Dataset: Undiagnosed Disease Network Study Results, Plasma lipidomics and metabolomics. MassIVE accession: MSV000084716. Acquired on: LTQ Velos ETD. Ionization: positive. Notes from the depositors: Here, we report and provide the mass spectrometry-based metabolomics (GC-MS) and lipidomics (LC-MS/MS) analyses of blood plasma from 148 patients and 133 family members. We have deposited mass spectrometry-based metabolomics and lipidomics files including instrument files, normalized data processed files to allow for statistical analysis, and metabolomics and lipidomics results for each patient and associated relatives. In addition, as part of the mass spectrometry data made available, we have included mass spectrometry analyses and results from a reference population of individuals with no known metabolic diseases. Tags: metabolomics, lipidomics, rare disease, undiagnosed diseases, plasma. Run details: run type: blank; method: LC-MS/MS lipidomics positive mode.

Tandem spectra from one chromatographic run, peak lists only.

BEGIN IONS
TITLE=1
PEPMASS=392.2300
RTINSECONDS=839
114.048 152
148.982 999
150.021 479
157.176 115
167.102 195
168.098 106
261.031 130
262.144 176
279.216 650
280.161 758
329.298 114
357.237 142
374.342 428
375.208 428
END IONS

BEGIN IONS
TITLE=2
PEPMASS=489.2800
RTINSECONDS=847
317.180 201
327.277 234
328.303 395
359.107 176
377.128 432
401.288 99
429.246 222
431.302 231
433.306 113
445.312 183
454.204 192
471.330 999
472.333 508
480.792 625
END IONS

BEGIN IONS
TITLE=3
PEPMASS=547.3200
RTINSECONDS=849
305.212 96
417.260 282
459.329 192
470.534 98
485.401 87
487.416 271
489.343 215
503.406 135
511.578 146
512.391 148
528.716 384
529.499 999
530.368 666
538.927 120
END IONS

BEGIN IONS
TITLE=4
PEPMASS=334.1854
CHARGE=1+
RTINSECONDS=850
97.078 328
101.087 388
113.104 298
115.149 327
123.108 124
149.076 168
157.045 209
167.081 201
169.115 230
171.209 218
215.246 119
299.128 174
316.296 637
317.172 999
END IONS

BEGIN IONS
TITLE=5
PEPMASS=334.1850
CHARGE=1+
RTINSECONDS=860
97.093 302
101.010 266
111.077 158
113.062 191
115.075 107
157.126 129
169.146 248
171.043 248
215.078 157
274.253 146
288.288 144
299.141 190
316.175 755
317.103 999
END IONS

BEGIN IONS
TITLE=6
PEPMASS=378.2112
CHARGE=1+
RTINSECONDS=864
97.128 370
99.013 448
101.139 327
111.056 240
113.045 373
115.131 354
157.104 325
231.148 232
248.196 425
289.279 195
318.245 262
343.274 181
360.290 999
361.223 876
END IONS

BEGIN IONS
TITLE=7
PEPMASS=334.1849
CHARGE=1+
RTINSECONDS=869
99.063 186
101.108 227
113.069 272
139.038 85
149.172 98
157.153 147
167.134 165
169.196 127
171.099 144
215.204 170
274.295 120
299.144 153
316.178 678
317.137 999
END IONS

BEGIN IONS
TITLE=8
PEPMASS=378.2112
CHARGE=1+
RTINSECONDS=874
97.034 262
99.102 421
111.112 187
113.115 334
115.057 310
123.120 211
141.147 340
157.057 215
248.168 208
318.276 375
343.256 220
359.319 200
360.229 999
361.165 551
END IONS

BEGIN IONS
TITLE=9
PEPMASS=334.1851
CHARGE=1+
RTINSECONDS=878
97.119 261
101.086 262
113.093 306
115.157 183
149.031 182
157.101 169
167.151 162
169.125 308
171.065 260
215.200 197
274.264 210
299.258 278
316.287 744
317.220 999
END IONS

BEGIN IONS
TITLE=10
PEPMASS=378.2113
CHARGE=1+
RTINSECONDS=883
97.080 370
99.056 431
101.025 240
111.059 227
113.153 339
115.124 432
123.042 231
141.151 251
157.123 314
248.090 322
318.013 385
359.359 211
360.292 999
361.202 595
END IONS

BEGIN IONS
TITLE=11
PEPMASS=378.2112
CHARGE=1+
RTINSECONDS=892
95.134 229
97.127 360
99.088 548
101.092 226
113.138 272
115.118 512
141.011 364
157.138 359
248.126 476
318.237 234
342.330 267
359.430 297
360.260 999
361.170 825
END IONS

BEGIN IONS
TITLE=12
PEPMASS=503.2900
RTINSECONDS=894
371.274 109
373.188 177
415.168 158
427.309 67
443.320 160
445.419 194
457.371 129
459.312 129
467.157 123
468.235 73
485.366 999
486.323 690
494.279 96
494.959 86
END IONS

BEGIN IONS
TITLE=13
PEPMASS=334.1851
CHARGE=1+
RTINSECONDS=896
97.091 347
99.060 242
109.113 191
113.081 330
115.131 263
141.110 196
149.122 177
157.153 214
169.047 298
171.168 439
215.188 217
299.252 189
316.253 999
317.164 979
END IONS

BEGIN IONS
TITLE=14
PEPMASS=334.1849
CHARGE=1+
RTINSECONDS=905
97.018 312
99.035 283
109.111 276
113.092 255
115.142 215
157.024 192
169.035 295
171.166 379
204.141 173
215.132 211
274.220 147
299.187 304
316.210 938
317.110 999
END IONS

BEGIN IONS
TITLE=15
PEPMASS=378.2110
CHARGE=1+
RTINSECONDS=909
97.123 456
101.045 260
111.145 231
113.128 349
115.062 576
123.134 328
141.084 432
142.115 186
157.151 464
248.149 461
318.270 345
343.291 314
360.291 999
361.288 869
END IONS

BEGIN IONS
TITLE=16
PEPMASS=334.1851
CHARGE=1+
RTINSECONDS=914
101.106 292
109.110 107
113.089 326
115.141 350
139.091 89
157.175 88
166.994 202
169.164 235
171.200 229
271.140 84
274.106 119
299.253 193
316.225 630
317.217 999
END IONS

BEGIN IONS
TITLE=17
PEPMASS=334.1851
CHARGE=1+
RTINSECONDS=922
97.104 360
99.137 172
101.075 259
109.132 145
113.133 114
149.135 132
157.182 186
167.105 207
169.090 262
171.203 300
215.133 293
299.237 208
316.279 757
317.163 999
END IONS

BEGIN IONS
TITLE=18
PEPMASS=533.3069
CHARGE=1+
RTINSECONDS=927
403.356 284
435.178 100
445.329 239
459.345 108
473.274 330
475.238 189
487.428 115
489.256 121
497.242 105
514.665 171
515.484 999
516.429 348
521.852 108
524.917 621
END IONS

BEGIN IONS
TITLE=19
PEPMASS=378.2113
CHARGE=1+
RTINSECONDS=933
97.070 463
99.051 673
111.009 248
113.098 374
123.107 331
141.150 283
155.161 210
157.163 438
231.117 162
248.153 426
318.175 193
343.324 280
360.344 999
361.217 724
END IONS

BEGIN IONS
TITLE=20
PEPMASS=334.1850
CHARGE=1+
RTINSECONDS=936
99.108 161
101.098 209
111.126 105
123.099 133
131.131 111
149.155 167
155.135 112
157.086 210
169.172 284
203.172 112
215.052 170
274.246 171
316.277 626
317.184 999
END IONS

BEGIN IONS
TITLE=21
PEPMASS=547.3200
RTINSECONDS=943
345.230 91
346.154 145
415.235 74
417.292 183
447.385 79
459.197 140
485.462 107
487.106 277
489.342 123
511.427 76
512.322 89
528.559 165
529.419 999
530.371 387
END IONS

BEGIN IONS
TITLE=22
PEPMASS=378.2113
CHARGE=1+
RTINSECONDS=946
97.064 424
99.040 531
101.119 260
113.074 343
115.133 346
123.158 262
141.039 422
157.104 251
248.225 257
318.251 260
343.189 277
359.349 308
360.303 907
361.201 999
END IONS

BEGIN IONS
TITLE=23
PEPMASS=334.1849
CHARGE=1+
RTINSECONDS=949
97.128 306
101.082 360
111.140 198
115.115 244
131.074 126
149.075 246
157.102 241
167.197 169
169.202 207
171.101 354
215.004 192
299.200 214
316.251 679
317.165 999
END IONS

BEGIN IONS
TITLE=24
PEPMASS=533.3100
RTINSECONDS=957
345.228 120
403.288 200
445.407 229
457.383 88
459.378 97
473.284 278
475.226 270
497.370 90
498.321 165
514.462 161
515.397 999
516.421 385
522.036 94
524.917 601
END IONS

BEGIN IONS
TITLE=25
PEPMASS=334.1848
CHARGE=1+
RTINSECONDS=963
97.101 255
101.106 275
111.135 138
113.066 238
149.142 181
157.032 217
167.113 233
169.146 337
171.192 162
215.229 203
274.195 126
299.142 189
316.183 774
317.160 999
END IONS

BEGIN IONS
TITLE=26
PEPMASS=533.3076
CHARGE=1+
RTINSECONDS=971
255.201 108
329.239 103
403.251 280
445.296 265
459.273 105
471.493 142
473.200 310
475.375 212
497.406 197
498.329 125
514.712 277
515.427 999
516.335 502
524.840 650
END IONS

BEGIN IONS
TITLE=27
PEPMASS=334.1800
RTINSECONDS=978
99.099 125
101.085 291
109.132 211
113.003 156
115.141 199
149.123 169
169.192 239
171.135 214
215.166 197
274.238 113
299.213 230
306.277 126
316.275 672
317.202 999
END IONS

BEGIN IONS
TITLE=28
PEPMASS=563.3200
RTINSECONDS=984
265.253 108
405.380 108
423.132 349
433.289 191
463.446 107
475.478 151
503.330 423
505.321 281
517.440 116
519.209 188
527.391 165
544.593 219
545.482 999
546.404 372
END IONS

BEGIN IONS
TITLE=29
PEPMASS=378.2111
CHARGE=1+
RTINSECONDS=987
97.081 474
101.097 222
113.112 391
115.057 540
123.071 322
141.082 417
157.083 462
195.118 173
248.253 588
318.197 443
343.293 282
359.385 344
360.387 999
361.223 810
END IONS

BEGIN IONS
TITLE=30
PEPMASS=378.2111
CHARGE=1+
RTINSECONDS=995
97.084 477
99.065 506
111.137 318
113.098 414
115.060 428
123.099 297
141.130 255
155.147 199
157.146 456
248.150 343
318.343 336
343.199 279
360.368 999
361.241 871
END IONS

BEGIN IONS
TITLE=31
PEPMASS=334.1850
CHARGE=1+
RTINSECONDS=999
97.136 177
99.035 214
109.086 180
113.021 225
115.066 297
149.128 333
157.104 229
169.162 272
171.203 243
215.101 213
274.178 207
299.252 139
316.163 743
317.119 999
END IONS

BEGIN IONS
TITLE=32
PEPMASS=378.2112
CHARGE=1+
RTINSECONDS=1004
97.079 502
99.046 362
101.097 305
111.148 371
113.036 318
115.100 325
123.085 269
141.124 236
157.035 293
248.213 311
318.266 425
359.307 320
360.298 999
361.305 758
END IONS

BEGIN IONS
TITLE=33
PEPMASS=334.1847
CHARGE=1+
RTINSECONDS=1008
97.033 302
99.116 164
101.067 191
109.125 170
113.050 274
115.141 208
149.152 172
157.129 197
169.142 242
215.239 272
274.212 149
299.159 180
316.234 969
317.259 999
END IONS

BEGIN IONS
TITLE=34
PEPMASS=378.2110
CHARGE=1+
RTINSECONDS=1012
97.016 279
99.103 417
111.150 184
113.097 279
114.977 273
123.087 195
141.091 212
157.181 311
195.131 191
248.202 259
318.241 223
343.218 196
360.185 999
361.225 427
END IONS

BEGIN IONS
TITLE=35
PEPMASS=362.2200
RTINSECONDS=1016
95.098 51
97.094 134
99.068 162
111.099 70
123.149 100
141.123 45
157.150 99
181.225 64
285.269 48
302.200 91
317.197 50
327.172 127
344.166 382
345.182 999
END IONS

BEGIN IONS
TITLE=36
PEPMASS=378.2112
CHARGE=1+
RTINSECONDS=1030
99.079 536
109.111 159
113.087 313
123.064 283
141.125 372
142.172 136
157.027 372
171.037 172
248.073 485
318.262 289
343.188 292
359.392 350
360.291 999
361.291 849
END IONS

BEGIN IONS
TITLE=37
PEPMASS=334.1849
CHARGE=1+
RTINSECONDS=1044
97.131 317
109.137 282
113.123 200
115.035 207
141.158 187
149.043 161
157.173 169
169.153 333
171.146 314
204.199 119
215.205 237
299.196 211
316.322 770
317.159 999
END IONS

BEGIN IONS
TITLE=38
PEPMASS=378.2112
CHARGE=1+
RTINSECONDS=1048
97.092 347
99.087 384
101.087 288
111.064 227
113.079 314
115.067 356
123.167 285
137.079 182
141.162 322
157.111 591
248.174 280
359.408 211
360.270 999
361.173 693
END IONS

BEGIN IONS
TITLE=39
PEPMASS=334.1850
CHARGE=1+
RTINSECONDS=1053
99.054 205
101.133 267
111.141 137
113.069 196
115.150 249
157.006 205
167.159 183
169.140 238
171.176 358
215.259 314
257.221 125
299.234 109
316.263 732
317.231 999
END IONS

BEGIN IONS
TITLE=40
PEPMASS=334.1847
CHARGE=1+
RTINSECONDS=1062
97.100 215
101.122 353
111.095 165
113.041 247
123.129 174
149.049 140
157.049 176
167.089 168
169.166 141
171.199 223
215.174 188
274.283 156
316.215 691
317.166 999
END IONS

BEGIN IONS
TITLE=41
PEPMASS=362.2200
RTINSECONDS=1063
99.060 203
101.056 160
111.150 72
113.110 140
115.069 116
157.114 162
271.247 68
285.218 60
299.195 70
302.294 67
303.172 54
327.295 141
344.418 409
345.267 999
END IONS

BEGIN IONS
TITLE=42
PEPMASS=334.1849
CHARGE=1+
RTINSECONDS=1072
97.005 321
101.052 275
109.147 157
113.130 264
115.029 184
123.153 211
141.140 157
149.183 156
157.052 160
167.145 159
171.088 295
299.128 149
316.241 599
317.172 999
END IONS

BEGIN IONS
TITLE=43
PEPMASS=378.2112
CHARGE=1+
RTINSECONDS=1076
95.047 132
99.051 516
101.133 266
111.132 179
112.974 258
115.127 425
123.107 255
141.105 128
157.147 264
248.117 247
318.373 192
342.044 132
360.106 999
361.154 633
END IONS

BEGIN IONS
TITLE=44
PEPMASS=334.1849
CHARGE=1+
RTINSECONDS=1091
97.066 376
99.071 147
113.103 342
115.100 208
123.151 141
157.085 203
169.217 253
171.200 207
215.221 121
274.182 262
290.150 125
299.349 238
316.302 835
317.209 999
END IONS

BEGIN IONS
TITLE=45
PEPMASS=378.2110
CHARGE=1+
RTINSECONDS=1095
97.127 262
101.132 294
113.138 469
123.142 268
137.131 125
141.147 242
157.089 330
248.214 287
290.071 162
318.181 220
343.248 177
359.391 254
360.338 938
361.209 999
END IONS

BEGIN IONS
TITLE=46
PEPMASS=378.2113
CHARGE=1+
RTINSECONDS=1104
97.121 404
99.038 486
101.016 206
111.135 246
113.026 407
115.090 419
123.087 242
141.021 313
157.038 324
248.182 229
343.236 240
359.364 264
360.326 999
361.200 877
END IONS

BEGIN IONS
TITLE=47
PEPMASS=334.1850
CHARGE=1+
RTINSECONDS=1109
97.105 250
101.063 377
109.121 137
111.147 143
115.031 206
157.109 274
167.110 217
169.142 273
171.125 138
204.207 139
274.254 181
299.230 168
316.244 883
317.182 999
END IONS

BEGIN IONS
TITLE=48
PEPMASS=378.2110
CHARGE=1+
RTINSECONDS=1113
97.048 364
99.074 582
109.033 122
111.119 207
123.134 230
139.131 120
141.150 206
157.112 375
248.207 310
301.048 120
318.226 220
343.129 316
360.279 999
361.172 812
END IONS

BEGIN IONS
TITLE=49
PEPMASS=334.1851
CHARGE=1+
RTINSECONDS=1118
97.100 173
99.124 139
101.128 238
111.145 112
115.108 132
123.134 145
157.006 137
169.125 173
171.216 151
215.147 167
274.276 114
299.259 131
316.181 530
317.204 999
END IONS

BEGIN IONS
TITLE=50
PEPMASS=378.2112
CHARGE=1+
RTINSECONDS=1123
97.048 252
99.090 467
101.108 146
111.108 153
113.102 146
115.129 253
123.094 125
141.089 220
157.059 273
248.177 183
318.131 220
343.224 168
360.114 999
361.167 669
END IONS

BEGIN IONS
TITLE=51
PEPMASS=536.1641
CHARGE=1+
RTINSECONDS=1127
147.065 107
149.045 573
167.055 93
221.084 140
223.063 121
225.043 41
239.095 53
281.051 999
299.061 904
326.965 107
341.018 164
344.976 221
359.028 143
415.036 579
END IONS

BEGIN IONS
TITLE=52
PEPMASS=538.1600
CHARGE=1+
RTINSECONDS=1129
149.045 829
151.041 258
281.051 791
282.051 360
283.048 868
299.061 726
300.062 363
301.058 848
343.015 184
346.974 277
361.025 192
417.034 999
419.852 424
478.865 449
END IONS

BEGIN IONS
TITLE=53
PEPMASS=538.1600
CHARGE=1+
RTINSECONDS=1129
281.044 76
282.071 39
283.035 97
299.067 31
505.079 403
519.575 40
520.515 115
521.167 999
END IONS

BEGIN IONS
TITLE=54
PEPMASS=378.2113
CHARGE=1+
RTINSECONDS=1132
97.130 431
99.054 364
101.068 227
111.047 164
113.151 275
115.153 375
123.137 199
141.111 239
157.142 365
248.217 220
318.165 313
343.234 276
360.279 999
361.195 828
END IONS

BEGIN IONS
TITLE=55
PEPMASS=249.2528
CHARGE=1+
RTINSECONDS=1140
118.153 302
132.152 999
189.136 36
191.178 33
203.152 38
231.166 214
END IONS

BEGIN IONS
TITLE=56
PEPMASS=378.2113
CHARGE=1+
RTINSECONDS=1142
97.125 380
99.060 361
101.062 243
113.117 170
115.081 305
123.058 202
141.113 188
157.119 276
248.083 187
290.258 190
318.172 186
343.233 132
360.272 999
361.134 496
END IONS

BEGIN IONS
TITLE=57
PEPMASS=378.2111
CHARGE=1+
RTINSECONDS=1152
97.093 477
99.030 537
101.097 248
111.117 214
113.084 302
115.026 354
123.090 223
141.082 259
157.107 417
248.234 220
318.087 245
343.199 279
360.309 999
361.201 523
END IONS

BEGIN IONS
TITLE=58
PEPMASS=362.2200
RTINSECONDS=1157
99.061 150
101.075 124
109.125 53
113.144 178
115.116 77
133.120 61
157.127 118
232.162 85
285.179 65
302.214 105
327.264 149
343.341 76
344.273 434
345.196 999
END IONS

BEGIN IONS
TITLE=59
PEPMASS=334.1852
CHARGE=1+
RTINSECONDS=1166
109.133 121
113.056 194
115.071 335
125.120 187
141.118 127
149.165 112
157.132 288
167.177 223
169.125 185
215.208 278
273.898 273
299.262 126
316.167 999
317.102 955
END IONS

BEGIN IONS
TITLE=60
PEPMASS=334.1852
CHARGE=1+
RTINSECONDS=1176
101.112 392
113.102 140
115.057 220
123.131 156
148.997 152
157.047 211
169.146 192
171.119 207
215.153 131
274.241 162
298.260 137
299.131 212
316.275 787
317.255 999
END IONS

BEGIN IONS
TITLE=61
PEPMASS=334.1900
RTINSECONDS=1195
99.081 213
101.058 268
109.132 208
115.100 338
123.030 230
149.067 219
157.083 220
169.126 274
171.192 358
215.186 337
274.198 182
299.175 231
316.207 999
317.179 838
END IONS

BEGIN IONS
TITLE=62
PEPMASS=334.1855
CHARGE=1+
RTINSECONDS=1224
97.115 256
99.106 172
109.119 217
111.079 177
113.074 221
115.118 286
125.081 169
149.144 171
157.099 227
171.108 349
215.172 239
299.224 177
316.180 991
317.119 999
END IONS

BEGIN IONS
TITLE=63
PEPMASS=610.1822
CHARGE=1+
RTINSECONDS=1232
149.045 149
221.084 293
239.095 110
266.999 75
281.051 171
285.009 243
299.061 154
344.976 41
355.070 999
400.984 139
415.036 105
418.995 55
END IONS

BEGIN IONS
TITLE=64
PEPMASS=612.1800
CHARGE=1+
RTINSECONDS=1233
149.045 249
221.084 355
222.085 134
223.080 127
239.095 145
281.050 168
283.048 130
285.009 264
287.007 163
299.061 165
355.069 759
356.070 554
357.067 999
402.982 186
END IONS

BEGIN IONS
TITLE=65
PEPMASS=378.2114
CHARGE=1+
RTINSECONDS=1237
99.130 284
101.073 224
111.101 152
113.076 212
115.085 177
123.135 193
157.041 272
195.185 143
248.285 206
318.295 376
343.267 237
359.420 183
360.327 999
361.198 594
END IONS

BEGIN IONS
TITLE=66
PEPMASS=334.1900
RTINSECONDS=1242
97.029 243
99.087 155
101.097 233
109.103 188
111.078 141
113.032 256
155.011 139
169.125 287
215.137 210
274.248 183
292.223 151
299.183 200
316.354 999
317.215 708
END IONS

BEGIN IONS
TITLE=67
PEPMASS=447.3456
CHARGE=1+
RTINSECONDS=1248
85.084 328
99.069 312
100.137 89
141.091 899
142.130 514
289.209 561
290.141 999
307.227 184
308.247 346
318.206 92
413.238 127
430.360 187
431.210 345
447.341 546
END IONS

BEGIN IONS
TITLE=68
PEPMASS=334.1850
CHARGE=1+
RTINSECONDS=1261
99.102 91
101.124 174
111.109 129
113.116 173
115.056 128
141.154 109
157.068 161
169.053 144
215.174 231
273.830 103
298.283 99
299.229 203
316.137 535
317.161 999
END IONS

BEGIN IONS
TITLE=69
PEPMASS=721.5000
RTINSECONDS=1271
227.263 283
443.448 327
499.317 271
531.501 288
533.329 376
574.588 295
591.441 459
633.515 553
661.607 834
663.532 542
677.686 286
685.848 264
703.531 999
704.707 289
END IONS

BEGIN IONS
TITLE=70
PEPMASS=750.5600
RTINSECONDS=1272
283.268 179
311.387 143
620.517 136
629.281 138
663.553 999
689.623 206
690.680 330
692.690 139
714.703 148
715.642 220
732.023 387
732.717 570
733.723 362
741.827 137
END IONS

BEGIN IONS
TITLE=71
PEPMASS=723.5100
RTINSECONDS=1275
421.354 79
521.328 93
593.387 236
608.534 122
635.417 172
649.378 126
662.670 158
663.542 990
664.534 999
665.545 217
704.702 262
705.555 914
706.584 444
714.405 210
END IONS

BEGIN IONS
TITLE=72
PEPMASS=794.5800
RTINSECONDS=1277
283.291 367
523.491 262
537.487 239
549.526 237
608.434 243
663.826 324
664.562 395
733.817 274
734.607 878
736.764 329
759.579 328
775.729 428
776.725 999
777.638 715
END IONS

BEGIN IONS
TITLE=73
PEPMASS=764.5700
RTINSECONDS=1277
97.065 36
102.127 999
123.041 34
131.070 34
133.084 32
255.229 44
269.245 60
283.262 160
705.381 38
END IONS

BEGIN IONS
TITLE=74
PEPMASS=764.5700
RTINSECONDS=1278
255.143 138
283.313 300
633.841 152
634.533 181
703.826 220
704.587 278
705.747 138
706.604 196
718.618 141
720.494 164
729.448 288
745.709 367
746.666 999
747.542 520
END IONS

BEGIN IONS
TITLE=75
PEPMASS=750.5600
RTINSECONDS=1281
491.376 155
493.313 164
620.535 176
662.457 155
663.587 318
665.355 150
690.498 397
692.524 295
704.482 138
714.467 147
715.537 326
731.821 385
732.625 999
733.632 435
END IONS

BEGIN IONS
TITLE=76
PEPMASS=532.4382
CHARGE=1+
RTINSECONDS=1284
345.149 35
444.253 34
472.152 66
474.293 49
496.239 34
497.341 96
514.429 209
515.473 999
END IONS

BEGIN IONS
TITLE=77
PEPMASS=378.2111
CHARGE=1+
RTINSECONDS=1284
95.111 153
97.103 226
99.108 433
101.127 146
123.151 155
141.065 166
157.081 265
248.198 150
318.115 256
319.223 161
343.272 211
359.273 184
360.280 999
361.177 582
END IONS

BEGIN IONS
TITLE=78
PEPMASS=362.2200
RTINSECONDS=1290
101.101 118
111.149 44
113.132 114
132.153 80
157.022 103
299.361 48
302.269 125
304.314 59
318.246 46
326.230 65
327.263 78
343.229 44
344.273 440
345.270 999
END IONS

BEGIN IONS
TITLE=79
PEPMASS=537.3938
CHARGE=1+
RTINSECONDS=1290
254.248 15
281.295 111
282.279 409
299.305 190
310.310 13
537.394 999
END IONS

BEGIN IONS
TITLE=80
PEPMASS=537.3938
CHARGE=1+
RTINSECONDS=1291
253.288 43
281.292 999
282.276 207
299.283 298
309.230 55
407.185 36
449.274 42
477.189 111
479.161 77
493.259 30
501.375 33
504.126 36
519.317 358
520.185 119
END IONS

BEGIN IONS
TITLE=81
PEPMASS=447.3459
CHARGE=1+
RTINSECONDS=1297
85.066 328
86.073 110
99.032 285
100.125 105
141.103 999
142.100 516
289.143 719
290.116 974
307.162 171
308.194 310
413.284 101
430.341 216
431.216 314
447.351 597
END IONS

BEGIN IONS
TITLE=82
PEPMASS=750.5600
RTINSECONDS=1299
479.582 223
493.451 249
494.445 180
620.483 224
664.679 176
665.348 238
689.614 244
690.625 672
692.612 350
714.508 176
715.456 257
731.948 741
732.754 999
733.608 668
END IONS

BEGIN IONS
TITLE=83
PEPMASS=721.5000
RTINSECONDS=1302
283.327 267
463.317 204
477.297 200
479.206 234
591.440 853
607.448 216
647.465 300
661.358 972
663.491 227
675.449 207
694.633 248
702.827 296
703.591 999
704.505 513
END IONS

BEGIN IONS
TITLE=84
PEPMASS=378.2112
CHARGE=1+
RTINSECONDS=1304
97.134 207
99.053 318
101.133 111
113.010 207
115.135 279
123.023 196
141.169 194
157.041 187
248.213 185
318.053 187
343.236 127
359.421 247
360.259 999
361.169 732
END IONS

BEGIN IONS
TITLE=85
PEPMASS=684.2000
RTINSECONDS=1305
149.045 203
221.084 445
225.043 255
239.094 161
281.051 153
285.009 117
295.103 71
299.061 140
341.017 799
355.069 901
359.028 797
400.984 130
429.088 999
475.003 88
END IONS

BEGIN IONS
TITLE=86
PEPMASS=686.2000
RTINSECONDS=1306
149.045 367
221.084 547
341.017 651
342.018 364
343.015 641
355.069 719
356.070 456
357.067 724
359.028 679
360.028 395
361.025 598
429.088 522
430.088 473
431.086 999
END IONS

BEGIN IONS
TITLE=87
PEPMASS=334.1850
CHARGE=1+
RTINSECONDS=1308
97.093 208
99.059 154
101.068 286
109.089 144
113.111 186
169.181 241
171.155 148
203.254 136
215.190 320
274.253 114
299.192 213
311.200 124
316.138 704
317.235 999
END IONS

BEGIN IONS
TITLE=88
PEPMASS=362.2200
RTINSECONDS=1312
99.118 162
113.103 132
115.125 75
123.056 86
132.139 92
141.141 59
157.126 85
231.234 53
302.174 121
326.313 69
327.228 130
343.248 66
344.266 383
345.212 999
END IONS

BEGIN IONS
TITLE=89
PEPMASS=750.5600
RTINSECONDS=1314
479.353 213
493.387 354
494.540 237
620.517 412
662.910 186
663.631 226
689.610 397
690.666 843
692.564 178
714.421 298
715.552 272
731.711 343
732.697 999
733.680 568
END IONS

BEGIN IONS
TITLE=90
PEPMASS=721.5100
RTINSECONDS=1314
109.101 536
123.041 834
123.080 757
125.104 467
178.891 452
184.073 594
195.100 696
231.738 590
283.264 999
359.398 530
480.394 500
494.116 467
605.359 570
694.598 676
END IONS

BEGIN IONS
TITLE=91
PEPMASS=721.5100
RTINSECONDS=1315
283.238 159
591.362 356
607.385 169
633.481 275
661.004 284
661.639 629
663.482 394
677.196 241
685.356 161
686.545 189
694.713 269
702.985 259
703.633 999
704.550 405
END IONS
